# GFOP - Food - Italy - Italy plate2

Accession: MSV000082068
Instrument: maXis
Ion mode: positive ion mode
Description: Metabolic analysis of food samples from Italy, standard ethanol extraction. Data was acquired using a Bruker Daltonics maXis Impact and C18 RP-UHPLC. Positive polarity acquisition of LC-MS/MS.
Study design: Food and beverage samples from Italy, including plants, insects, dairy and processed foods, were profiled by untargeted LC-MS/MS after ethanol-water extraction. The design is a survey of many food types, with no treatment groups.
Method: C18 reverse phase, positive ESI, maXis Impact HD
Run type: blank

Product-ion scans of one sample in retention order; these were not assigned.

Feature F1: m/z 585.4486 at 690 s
big peaks: 585.4482
mid-size peaks: 583.5865 582.5837 529.3859 311.2943 298.3097
small peaks: 299.3178

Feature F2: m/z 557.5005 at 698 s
big peaks: 557.5027 555.5565 554.5517 311.2944 298.3088 283.2626 270.2787
mid-size peaks: 312.2989 299.3138 284.2695 271.2814
small peaks: 554.6381 288.2933

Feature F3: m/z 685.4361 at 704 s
big peaks: 685.4362

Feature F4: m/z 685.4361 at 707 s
big peaks: 685.4363

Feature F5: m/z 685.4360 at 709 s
big peaks: 685.4357

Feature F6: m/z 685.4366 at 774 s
big peaks: 685.4375
small peaks: 682.5715

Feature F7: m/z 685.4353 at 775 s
big peaks: 685.4368
mid-size peaks: 683.6304
